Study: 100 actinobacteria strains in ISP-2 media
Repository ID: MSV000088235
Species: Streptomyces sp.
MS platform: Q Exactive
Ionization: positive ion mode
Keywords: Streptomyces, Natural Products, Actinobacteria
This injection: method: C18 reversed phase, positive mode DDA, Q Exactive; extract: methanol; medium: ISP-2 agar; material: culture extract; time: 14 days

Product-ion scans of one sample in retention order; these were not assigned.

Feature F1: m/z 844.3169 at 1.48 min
strong (>30%): 413.0913 486.1531 528.1788 683.2014 714.2435 844.3178
medium (5-30%): 314.1041 356.0784 409.1052 412.0833 468.1422 497.1367 529.1828 686.2481

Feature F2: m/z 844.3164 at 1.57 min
strong (>30%): 413.0910 486.1529 528.1786 683.2010 714.2432 844.3173
medium (5-30%): 314.1041 356.0784 409.1051 412.0833 468.1424 497.1362 529.1825 686.2483

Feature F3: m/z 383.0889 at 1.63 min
strong (>30%): 192.0327 342.0626 360.0736 383.0893
medium (5-30%): 131.0816 185.0009 187.0168 202.0037 203.0873 208.1085 209.9969 224.0247 269.0454 343.0681

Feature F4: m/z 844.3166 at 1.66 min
strong (>30%): 413.0913 486.1531 528.1788 683.2014 714.2438 844.3175
medium (5-30%): 314.1042 356.0784 412.0833 430.0941 468.1426 497.1361 529.1827 686.2488

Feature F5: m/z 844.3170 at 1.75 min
strong (>30%): 413.0911 486.1531 528.1787 683.2012 714.2433 844.3174
medium (5-30%): 314.1041 356.0783 409.1050 412.0832 468.1425 497.1364 529.1826 686.2487

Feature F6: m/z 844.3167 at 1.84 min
strong (>30%): 413.0909 486.1530 528.1786 683.2009 714.2431 844.3168
medium (5-30%): 314.1040 356.0783 409.1050 412.0831 468.1422 497.1363 529.1821 686.2482

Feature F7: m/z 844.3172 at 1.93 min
strong (>30%): 413.0913 486.1531 528.1790 683.2017 714.2435 844.3185
medium (5-30%): 314.1043 356.0787 409.1053 412.0836 468.1424 497.1368 529.1825 686.2483

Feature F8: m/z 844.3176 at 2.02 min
strong (>30%): 413.0911 486.1531 528.1785 683.2011 714.2430 844.3174
medium (5-30%): 314.1041 356.0785 409.1054 412.0833 468.1419 497.1366 529.1834 686.2493

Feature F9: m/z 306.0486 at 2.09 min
strong (>30%): 112.0759 306.0485
medium (5-30%): 291.0248
weak (<5%): 113.0793 199.0056 206.0564 208.0972 242.9955 258.0446 259.1445 261.0988 262.1557 266.0118 289.0943

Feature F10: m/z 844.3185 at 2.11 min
strong (>30%): 413.0906 486.1529 528.1786 683.2020 714.2432 844.3169
medium (5-30%): 314.1039 356.0781 412.0836 430.0938 468.1432 497.1357 529.1815 686.2484

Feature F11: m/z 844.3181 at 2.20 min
strong (>30%): 413.0905 486.1532 528.1788 683.2016 714.2425 844.3185
medium (5-30%): 314.1043 356.0781 412.0840 430.0943 468.1434 497.1363 529.1819 686.2473

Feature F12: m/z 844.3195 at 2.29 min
strong (>30%): 377.1465 413.0915 486.1528 528.1788 683.2018 714.2432 844.3174
medium (5-30%): 314.1037 356.0791 409.1048 412.0832 430.0940 468.1436 686.2501

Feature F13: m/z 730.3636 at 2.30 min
strong (>30%): 187.1081 201.1237 229.1189
medium (5-30%): 183.1135 213.0871 283.1656 298.1404 302.1350 316.1514 328.1874 377.1464 411.2256
weak (<5%): 378.1487 526.2507

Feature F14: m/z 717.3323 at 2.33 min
strong (>30%): 227.1031 249.1086 328.1508 457.1938 475.2046
medium (5-30%): 148.0607 199.1080 225.1240 228.1068 231.0981 310.1403 342.1304 360.1405 476.2072

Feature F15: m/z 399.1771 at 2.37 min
strong (>30%): 208.0609
medium (5-30%): 129.0549 209.0645 256.2027 279.0858 284.1401 326.1618 343.1886 382.1888
weak (<5%): 116.0709 126.0916 130.0653 268.1296 356.1227

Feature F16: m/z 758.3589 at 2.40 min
strong (>30%): 254.1504 369.1777 516.2310
medium (5-30%): 155.0819 226.1555 263.0878 517.2342
weak (<5%): 215.1396 362.1565

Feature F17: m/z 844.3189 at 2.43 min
strong (>30%): 486.1532 528.1793 683.2019 714.2440 844.3187
medium (5-30%): 314.1039 356.0780 385.0958 409.1058 412.0834 413.0912 430.0953 468.1423 686.2485

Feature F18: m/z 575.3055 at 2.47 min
strong (>30%): 143.1182 171.1132 286.1403 343.1620 428.2513 456.2462
medium (5-30%): 201.1237 211.1808 228.1348 233.1501 239.1758 325.1516 410.2407 411.2239

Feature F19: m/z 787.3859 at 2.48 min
strong (>30%): 215.1395 272.1609 318.0939 389.1675 417.1624
medium (5-30%): 127.0869 155.0819 300.0831 302.1354 371.2297 399.1518 474.1838 488.2366 516.2308

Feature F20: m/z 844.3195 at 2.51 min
strong (>30%): 137.0462 261.0765 279.0872 413.0917 486.1530 528.1793 683.2021 714.2441 844.3139
medium (5-30%): 314.1053 356.0801 387.1886 468.1429 686.2474

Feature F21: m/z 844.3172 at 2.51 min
strong (>30%): 137.0461 261.0762 279.0871 486.1532 528.1793 683.2009 714.2443 844.3125
medium (5-30%): 314.1043 356.0783 412.0845 413.0915 468.1422 686.2471

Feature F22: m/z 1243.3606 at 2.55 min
strong (>30%): 137.0461 261.0764 279.0870
medium (5-30%): 219.0658 415.1263
weak (<5%): 191.0709 280.0904 288.1558

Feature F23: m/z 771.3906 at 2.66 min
strong (>30%): 215.1032 244.0934 343.1621 458.1891 557.2580
medium (5-30%): 101.0712 187.1082 314.1719 330.1302 429.1989 442.2310 512.2361 529.2624 539.2465

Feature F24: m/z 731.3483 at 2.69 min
strong (>30%): 227.1031 245.1137 263.1243 328.1509 471.2096 489.2202
medium (5-30%): 162.0765 199.1080 228.1234 310.1404 356.1457 374.1567 453.1992 490.2237

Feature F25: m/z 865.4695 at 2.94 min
strong (>30%): 169.1339 197.1287 294.1816 409.2088 522.2929 593.3669 621.3617 766.3989
medium (5-30%): 245.1136 312.1559 425.2398 494.2980 508.2770 622.3651

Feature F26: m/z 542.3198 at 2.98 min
strong (>30%): 229.1552
medium (5-30%): 187.1080 215.1031 230.1590

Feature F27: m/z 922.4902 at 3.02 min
strong (>30%): 294.1817 409.2089 522.2932 650.3885 678.3835 766.3995
medium (5-30%): 245.1136 312.1558 410.2121 494.2981 523.2961 579.3148 679.3867 767.4026

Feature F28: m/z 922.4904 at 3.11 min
strong (>30%): 294.1819 409.2090 522.2933 650.3888 678.3839 766.3997
medium (5-30%): 245.1137 410.2122 494.2985 523.2967 547.2882 579.3151 679.3868 767.4026

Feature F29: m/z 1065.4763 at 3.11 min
strong (>30%): 227.1031 403.1832
medium (5-30%): 120.0810 199.1081 270.1087 277.1189 284.1245 306.1454 342.1305 385.1726 404.1864 435.1886 505.2300 518.2109

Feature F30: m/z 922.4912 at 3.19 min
strong (>30%): 294.1817 409.2090 522.2932 650.3887 678.3837 766.3995
medium (5-30%): 245.1136 312.1561 410.2117 494.2980 547.2880 579.3144 679.3871 767.4025

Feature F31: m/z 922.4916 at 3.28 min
strong (>30%): 294.1819 409.2090 522.2932 650.3885 678.3839 766.3997
medium (5-30%): 245.1138 410.2120 494.2984 523.2968 547.2892 579.3146 679.3856 767.4031

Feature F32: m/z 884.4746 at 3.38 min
strong (>30%): 244.0933 343.1618 458.1890 557.2578
medium (5-30%): 187.1081 215.1031 229.1551 314.1717 429.1989 442.2304 512.2349 529.2625 539.2471 558.2600

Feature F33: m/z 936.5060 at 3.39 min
strong (>30%): 294.1818 409.2090 522.2932 650.3884 678.3837 780.4152
medium (5-30%): 259.1294 312.1556 410.2125 494.2982 579.3156 651.3915 679.3863 781.4182

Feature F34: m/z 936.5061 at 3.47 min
strong (>30%): 294.1816 409.2088 522.2929 650.3884 678.3834 780.4147
medium (5-30%): 259.1293 312.1559 410.2121 494.2977 523.2962 579.3149 679.3867 781.4177

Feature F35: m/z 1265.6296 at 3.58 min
strong (>30%): 227.1033 294.1815 409.2089 522.2930 588.2527 650.3881 678.3851 1109.5374
medium (5-30%): 340.1875 455.2141 494.2987 701.3373 976.5005 1110.5370

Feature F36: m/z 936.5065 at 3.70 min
strong (>30%): 294.1818 409.2090 522.2932 650.3886 678.3837 780.4151
medium (5-30%): 259.1295 312.1562 410.2120 494.2989 579.3150 651.3910 679.3853 781.4185

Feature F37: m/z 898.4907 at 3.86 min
strong (>30%): 243.1708 244.0933 343.1619 458.1891 557.2579
medium (5-30%): 187.1080 215.1031 314.1716 397.2085 429.1992 512.2352 529.2629 539.2475 558.2595

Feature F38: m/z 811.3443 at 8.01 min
strong (>30%): 399.0519 445.0575
medium (5-30%): 400.0551 427.0468 446.0601 811.3463
weak (<5%): 401.0674

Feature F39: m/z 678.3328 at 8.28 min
strong (>30%): 525.1808 581.2436
medium (5-30%): 526.1841 582.2469 637.3062
weak (<5%): 393.0866 469.1183 638.3096

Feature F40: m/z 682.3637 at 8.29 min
strong (>30%): 581.2439 637.3066
medium (5-30%): 525.1814 528.1904 582.2476 583.2495 584.2529 585.2554 638.3098
weak (<5%): 123.0419 526.1839 527.1852 640.3155

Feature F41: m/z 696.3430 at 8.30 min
strong (>30%): 581.2441
medium (5-30%): 525.1812 582.2475 637.3068 638.3105
weak (<5%): 393.0869 526.1842

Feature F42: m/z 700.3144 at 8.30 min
strong (>30%): 659.2887
medium (5-30%): 660.2918 700.3152

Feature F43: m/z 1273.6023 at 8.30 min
strong (>30%): 581.2442
medium (5-30%): 525.1811 582.2482 637.3071
weak (<5%): 393.0873

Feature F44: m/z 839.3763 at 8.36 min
strong (>30%): 399.0521 445.0576
medium (5-30%): 400.0547 427.0471 446.0599 839.3777
weak (<5%): 401.0681

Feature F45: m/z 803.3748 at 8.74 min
strong (>30%): 635.3777 803.3750
medium (5-30%): 636.3807

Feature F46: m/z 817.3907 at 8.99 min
strong (>30%): 649.3936 817.3914
medium (5-30%): 650.3969

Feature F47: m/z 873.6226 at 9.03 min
strong (>30%): 441.2984 455.3141
medium (5-30%): 442.3013 456.3167
weak (<5%): 496.3405

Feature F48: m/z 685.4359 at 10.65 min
strong (>30%): 685.4371
medium (5-30%): 123.0418 137.0574 195.0997 209.0789 267.1211
weak (<5%): 179.0685 181.0842 193.8768 237.1108 341.1574 353.1571 471.5724 549.7083

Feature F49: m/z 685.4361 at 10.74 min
strong (>30%): 685.4365
medium (5-30%): 123.0418 137.0576 226.9518
weak (<5%): 158.9643 181.0838 193.0837 195.0998 197.0787 209.0792 237.1100 267.1205 367.1738 643.4534

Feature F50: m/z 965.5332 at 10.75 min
strong (>30%): 286.9908 897.5450
medium (5-30%): 226.9518 308.9727 762.5057 898.5483
weak (<5%): 287.9946 305.0013

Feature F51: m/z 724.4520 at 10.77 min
strong (>30%): 724.4517
medium (5-30%): 167.9801 226.9522 289.1755 303.1914 480.2476 577.5208
weak (<5%): 123.0422 158.9642 226.0220 415.2225 466.2309 578.5259 583.5294
